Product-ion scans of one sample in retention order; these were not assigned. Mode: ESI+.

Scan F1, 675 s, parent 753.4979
[201.098,100]
[175.119,19]
[202.102,12]
[553.408,4]

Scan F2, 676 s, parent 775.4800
[601.370,100]
[201.098,60]
[602.370,39]
[444.024,9]
[750.264,8]
[164.015,7]
[176.809,7]
[65.945,6]

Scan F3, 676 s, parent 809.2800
[209.096,100]
[120.081,30]
[181.101,20]
[226.123,13]
[210.100,11]
[166.078,5]
[690.276,5]

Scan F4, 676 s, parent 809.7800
[209.096,100]
[120.081,26]
[181.102,25]
[210.100,14]
[226.123,14]
[166.078,8]
[601.368,6]
[184.113,4]

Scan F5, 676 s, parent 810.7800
[209.096,100]
[120.081,31]
[181.101,20]
[210.099,17]
[226.123,16]
[601.366,13]
[166.077,6]
[714.850,5]
[668.390,5]
[698.225,4]
[615.443,4]

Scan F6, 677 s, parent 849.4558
[831.448,100]
[832.449,81]
[849.460,48]
[209.096,37]
[833.458,29]
[434.239,17]
[229.155,8]
[503.260,8]
[530.277,8]
[181.102,7]
[435.244,7]
[548.285,7]
[531.275,5]
[722.387,4]
[70.066,4]
[229.178,4]
[127.098,4]

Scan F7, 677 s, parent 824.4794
[201.099,100]
[175.119,30]
[92.106,20]
[202.102,7]
[700.300,7]
[309.019,6]
[486.188,6]
[209.097,6]
[450.875,6]
[497.288,6]
[368.165,5]
[93.009,5]
[275.943,5]
[63.953,5]
[85.954,4]
[69.999,4]

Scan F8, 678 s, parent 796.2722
[209.096,100]
[181.101,31]
[120.081,16]
[777.423,12]
[210.100,11]
[226.123,8]
[654.554,8]
[445.517,8]
[427.743,7]
[257.217,7]
[405.842,7]
[417.888,7]
[364.422,6]
[166.078,5]

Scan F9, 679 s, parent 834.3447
[832.450,100]
[209.096,12]

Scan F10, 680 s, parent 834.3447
[832.451,100]
[209.096,40]
[181.101,14]
[816.431,10]
[210.100,7]
[166.078,7]
[435.243,5]
[817.434,4]
[531.276,4]

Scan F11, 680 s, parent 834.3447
[209.096,100]
[181.101,39]
[210.100,24]
[816.437,19]
[166.078,19]
[817.442,11]
[226.123,11]
[194.073,9]
[120.081,7]
[165.070,7]
[531.274,6]
[532.275,5]
[788.432,5]
[435.243,5]
[191.086,5]
[436.246,4]
[601.367,4]
[182.105,4]

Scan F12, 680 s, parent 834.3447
[209.096,100]
[181.101,33]
[166.078,17]
[210.100,15]
[816.435,14]
[817.443,11]
[165.070,9]
[226.123,9]
[194.073,8]
[120.081,6]
[182.105,5]
[191.086,4]

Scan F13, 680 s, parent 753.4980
[201.098,100]
[202.102,29]
[175.119,17]
[203.104,5]
[554.414,4]

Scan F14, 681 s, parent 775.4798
[601.369,100]
[602.370,37]
[92.113,14]
[575.390,5]
[404.812,4]
[358.685,4]
[111.853,4]
[70.066,4]
[603.383,4]
[273.229,4]

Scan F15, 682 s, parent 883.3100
[209.096,100]
[226.123,40]
[181.102,32]
[210.100,19]
[776.309,7]
[194.074,6]
[553.382,6]
[184.113,6]
[165.070,6]
[460.203,6]
[382.100,6]
[166.077,6]
[563.457,5]
[617.019,5]
[513.768,5]
[219.093,4]
[305.690,4]

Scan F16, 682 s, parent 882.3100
[209.097,100]
[181.101,39]
[226.123,35]
[166.078,10]
[210.100,7]
[240.102,6]
[165.070,6]
[581.060,5]
[400.273,4]
[386.172,4]

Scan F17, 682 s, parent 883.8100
[209.096,100]
[181.101,43]
[226.123,42]
[210.099,19]
[166.078,19]
[165.070,9]
[537.404,5]
[194.072,5]
[219.092,4]
[174.035,4]

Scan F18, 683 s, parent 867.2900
[209.096,100]
[181.101,29]
[865.437,20]
[226.123,14]
[166.077,14]
[210.100,9]
[194.072,6]
[165.070,5]
[219.092,4]
[514.258,4]

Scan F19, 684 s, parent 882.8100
[209.096,100]
[226.123,45]
[181.101,36]
[166.077,16]
[210.100,9]
[865.420,6]
[165.071,6]
[184.112,5]
[373.000,5]
[722.742,5]
[629.993,5]
[562.798,5]
[182.105,5]
[194.073,4]

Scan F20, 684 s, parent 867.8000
[209.096,100]
[181.101,43]
[166.078,18]
[210.100,17]
[226.123,10]
[165.070,7]
[212.106,6]
[182.105,6]
[730.710,5]
[607.724,5]
[263.107,4]
[589.501,4]
[120.081,4]
[184.113,4]

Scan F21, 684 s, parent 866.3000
[209.096,100]
[181.102,31]
[846.462,22]
[166.078,16]
[210.100,15]
[864.479,14]
[226.122,8]
[212.107,7]
[165.070,5]
[120.081,4]
[622.716,4]
[847.444,4]

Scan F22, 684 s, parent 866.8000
[209.096,100]
[181.102,36]
[166.077,21]
[210.100,20]
[847.466,16]
[165.070,14]
[226.124,12]
[846.467,6]
[194.072,5]
[820.406,5]

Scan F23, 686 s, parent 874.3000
[209.096,100]
[181.101,37]
[166.078,18]
[210.100,16]
[226.123,11]
[165.070,9]
[194.073,8]
[191.086,5]
[182.105,5]

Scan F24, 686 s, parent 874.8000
[209.096,100]
[181.101,34]
[210.100,20]
[166.078,17]
[226.123,12]
[165.070,11]
[194.073,10]
[182.105,6]
[191.085,4]

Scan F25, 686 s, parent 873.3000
[209.096,100]
[181.101,36]
[166.078,17]
[210.100,14]
[226.123,10]
[165.070,9]
[194.073,8]
[182.105,5]
[191.086,5]

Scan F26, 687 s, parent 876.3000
[209.096,100]
[181.101,37]
[210.100,24]
[166.078,19]
[165.070,12]
[226.123,11]
[194.073,8]
[182.105,8]
[191.086,5]
[219.092,5]

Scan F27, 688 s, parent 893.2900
[209.096,100]
[804.265,33]
[226.123,32]
[804.765,21]
[181.101,20]
[803.265,14]
[210.099,13]
[803.773,12]
[726.215,10]
[726.722,10]
[805.268,8]
[795.759,7]
[725.225,6]
[833.422,6]
[166.078,6]
[725.724,6]

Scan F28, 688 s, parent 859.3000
[209.096,100]
[181.101,35]
[210.100,16]
[166.078,13]
[226.123,7]
[165.070,6]
[194.074,6]
[191.085,5]
[182.105,5]

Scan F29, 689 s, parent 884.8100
[209.096,100]
[181.101,36]
[210.100,22]
[166.078,19]
[226.123,16]
[165.070,12]
[194.073,9]
[182.105,7]
[191.086,5]
[219.092,4]

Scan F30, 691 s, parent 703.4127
[703.414,100]
[293.126,70]
[183.149,28]
[211.145,20]
[70.066,18]
[92.105,16]
[251.103,11]
[294.130,10]
[411.297,8]
[201.160,7]
[568.403,6]
[185.208,4]

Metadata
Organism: Theonella swinhoei
Acquired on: Q Exactive
Study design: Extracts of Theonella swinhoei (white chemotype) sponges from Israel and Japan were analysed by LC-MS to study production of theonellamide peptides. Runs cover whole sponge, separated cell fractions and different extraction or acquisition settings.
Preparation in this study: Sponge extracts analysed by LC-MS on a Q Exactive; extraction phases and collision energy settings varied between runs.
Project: Theonella swinhoei (white chemotype)
